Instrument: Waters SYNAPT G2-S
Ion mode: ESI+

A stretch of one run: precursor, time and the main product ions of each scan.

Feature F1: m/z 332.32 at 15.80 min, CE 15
Peak m/z | 91.05 | 138.95 | 164.96 | 177.05 | 205.03 | 219.01 | 240.26 | 241.27 | 261.05 | 332.32
Int. | 393 | 261 | 177 | 156 | 97 | 139 | 582 | 136 | 115 | 999

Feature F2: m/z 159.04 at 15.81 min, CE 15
Peak m/z | 78.98 | 100.03 | 101.00 | 117.00 | 119.00 | 129.04 | 138.01
Int. | 704 | 999 | 975 | 828 | 439 | 536 | 463

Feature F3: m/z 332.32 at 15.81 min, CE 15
Peak m/z | 78.98 | 91.05 | 122.95 | 138.95 | 177.00 | 202.98 | 219.01 | 240.26 | 241.27 | 332.32
Int. | 61 | 109 | 75 | 97 | 68 | 78 | 80 | 540 | 176 | 999

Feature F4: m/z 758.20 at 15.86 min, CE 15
Peak m/z | 147.07 | 207.03 | 221.08 | 281.05 | 282.05 | 326.96 | 341.01 | 343.01 | 415.03 | 503.10
Int. | 278 | 243 | 159 | 999 | 306 | 287 | 258 | 179 | 156 | 264

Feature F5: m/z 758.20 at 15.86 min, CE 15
Peak m/z | 147.06 | 207.03 | 221.08 | 281.05 | 282.05 | 326.96 | 341.01 | 342.01 | 503.10 | 758.20
Int. | 358 | 164 | 294 | 999 | 228 | 259 | 596 | 188 | 232 | 308

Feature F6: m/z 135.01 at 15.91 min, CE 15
Peak m/z | 53.90 | 77.71 | 86.93 | 92.99 | 98.19 | 99.07 | 106.03 | 107.83 | 124.19 | 133.42
Int. | 467 | 616 | 439 | 373 | 999 | 401 | 523 | 569 | 607 | 654

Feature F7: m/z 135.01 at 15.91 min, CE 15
Peak m/z | 60.81 | 78.95 | 94.01 | 113.90
Int. | 999 | 300 | 639 | 380

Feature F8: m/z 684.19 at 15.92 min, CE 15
Peak m/z | 147.06 | 207.03 | 221.08 | 266.99 | 281.04 | 341.01 | 342.01 | 355.07 | 429.08 | 430.08
Int. | 281 | 233 | 320 | 181 | 269 | 999 | 192 | 371 | 501 | 232

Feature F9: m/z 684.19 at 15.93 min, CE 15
Peak m/z | 73.05 | 207.03 | 221.08 | 266.99 | 341.01 | 342.01 | 343.01 | 355.06 | 429.08 | 684.19
Int. | 251 | 363 | 457 | 260 | 999 | 227 | 234 | 417 | 336 | 227

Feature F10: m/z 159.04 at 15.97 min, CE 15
Peak m/z | 50.84 | 57.27 | 78.59 | 92.00 | 94.40 | 103.35 | 105.60 | 114.02 | 119.01 | 134.09
Int. | 999 | 574 | 646 | 940 | 764 | 632 | 823 | 838 | 514 | 617

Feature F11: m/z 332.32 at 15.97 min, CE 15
Peak m/z | 78.98 | 88.14 | 91.05 | 122.95 | 138.95 | 148.97 | 194.97 | 240.26 | 241.27 | 332.32
Int. | 78 | 204 | 264 | 96 | 376 | 81 | 68 | 661 | 76 | 999

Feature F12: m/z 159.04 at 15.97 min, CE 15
Peak m/z | 78.98 | 79.05 | 117.00 | 117.63 | 118.00 | 128.02 | 130.04 | 131.02 | 159.04
Int. | 340 | 611 | 388 | 209 | 999 | 209 | 343 | 626 | 224

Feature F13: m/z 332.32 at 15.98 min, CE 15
Peak m/z | 91.05 | 138.95 | 156.96 | 162.99 | 190.98 | 205.03 | 219.01 | 240.26 | 241.27 | 332.32
Int. | 213 | 61 | 81 | 74 | 64 | 88 | 68 | 333 | 126 | 999

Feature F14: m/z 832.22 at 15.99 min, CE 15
Peak m/z | 221.08 | 222.08 | 266.99 | 281.04 | 282.05 | 355.06 | 356.06 | 357.06 | 702.62 | 832.22
Int. | 479 | 247 | 241 | 637 | 509 | 999 | 501 | 219 | 215 | 227

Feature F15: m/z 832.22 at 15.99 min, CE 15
Peak m/z | 207.03 | 221.08 | 266.99 | 281.04 | 282.05 | 283.04 | 341.01 | 355.06 | 356.06 | 357.06
Int. | 165 | 319 | 291 | 583 | 200 | 190 | 199 | 999 | 505 | 195

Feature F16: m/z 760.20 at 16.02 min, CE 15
Peak m/z | 147.06 | 207.03 | 221.08 | 281.05 | 282.04 | 283.04 | 341.01 | 342.01 | 343.01 | 760.21
Int. | 287 | 196 | 275 | 999 | 328 | 442 | 264 | 259 | 165 | 314

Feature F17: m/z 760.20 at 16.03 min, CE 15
Peak m/z | 147.06 | 207.03 | 221.08 | 281.05 | 282.05 | 283.04 | 341.01 | 342.01 | 343.01 | 760.20
Int. | 261 | 249 | 366 | 999 | 331 | 427 | 538 | 274 | 341 | 549

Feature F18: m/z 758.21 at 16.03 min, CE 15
Peak m/z | 147.06 | 207.03 | 221.08 | 281.05 | 282.04 | 341.01 | 342.01 | 355.06 | 415.03 | 758.21
Int. | 256 | 222 | 246 | 999 | 245 | 499 | 148 | 174 | 172 | 396

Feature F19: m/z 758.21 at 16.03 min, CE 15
Peak m/z | 147.06 | 221.08 | 281.05 | 282.04 | 326.96 | 341.01 | 342.01 | 415.03 | 429.08 | 758.20
Int. | 259 | 262 | 999 | 269 | 141 | 415 | 150 | 183 | 173 | 239

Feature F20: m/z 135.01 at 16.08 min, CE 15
Peak m/z | 52.12 | 57.01 | 57.97 | 94.50 | 96.36 | 97.07 | 97.34 | 98.04 | 123.06 | 130.68
Int. | 490 | 376 | 324 | 532 | 908 | 324 | 545 | 636 | 999 | 532

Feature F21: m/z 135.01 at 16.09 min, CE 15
Peak m/z | 61.20 | 124.83 | 129.90 | 135.01
Int. | 341 | 341 | 999 | 341

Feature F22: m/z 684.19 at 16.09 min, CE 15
Peak m/z | 73.05 | 147.06 | 207.03 | 221.08 | 266.99 | 341.01 | 355.06 | 429.08 | 431.08 | 684.18
Int. | 185 | 190 | 332 | 185 | 224 | 999 | 207 | 537 | 272 | 215

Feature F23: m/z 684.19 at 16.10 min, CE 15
Peak m/z | 207.03 | 221.08 | 267.00 | 341.01 | 342.01 | 343.01 | 355.06 | 429.08 | 431.08 | 684.18
Int. | 491 | 823 | 407 | 999 | 470 | 722 | 388 | 842 | 275 | 364

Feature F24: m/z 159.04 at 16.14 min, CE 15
Peak m/z | 50.44 | 50.61 | 62.48 | 65.42 | 74.08 | 84.09 | 115.02 | 133.43 | 133.82 | 143.01
Int. | 750 | 467 | 999 | 454 | 506 | 947 | 537 | 649 | 831 | 493

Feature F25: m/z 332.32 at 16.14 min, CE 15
Peak m/z | 91.05 | 91.06 | 92.06 | 138.95 | 194.97 | 240.26 | 241.26 | 241.27 | 261.74 | 332.33
Int. | 226 | 71 | 75 | 361 | 64 | 777 | 72 | 91 | 114 | 999

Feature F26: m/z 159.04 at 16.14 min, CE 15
Peak m/z | 54.18 | 66.27 | 113.00 | 117.00 | 119.00 | 122.55 | 148.13
Int. | 396 | 339 | 264 | 999 | 339 | 264 | 867

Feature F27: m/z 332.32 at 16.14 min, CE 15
Peak m/z | 91.05 | 138.95 | 190.98 | 202.98 | 219.01 | 240.26 | 240.27 | 241.27 | 332.32 | 332.32
Int. | 255 | 306 | 84 | 102 | 95 | 324 | 497 | 117 | 292 | 999

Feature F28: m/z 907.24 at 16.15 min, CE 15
Peak m/z | 207.03 | 221.08 | 266.99 | 281.04 | 341.01 | 355.06 | 356.06 | 429.08 | 430.08 | 907.24
Int. | 235 | 440 | 376 | 397 | 678 | 999 | 304 | 507 | 398 | 401

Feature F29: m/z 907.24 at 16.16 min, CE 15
Peak m/z | 221.08 | 222.08 | 281.05 | 341.01 | 342.01 | 343.01 | 355.06 | 356.06 | 429.08 | 430.08
Int. | 734 | 421 | 444 | 937 | 356 | 337 | 999 | 279 | 785 | 640

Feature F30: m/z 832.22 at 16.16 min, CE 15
Peak m/z | 147.06 | 207.03 | 221.08 | 281.05 | 282.05 | 341.01 | 355.06 | 356.06 | 357.06 | 832.22
Int. | 192 | 169 | 559 | 715 | 238 | 242 | 999 | 313 | 223 | 180
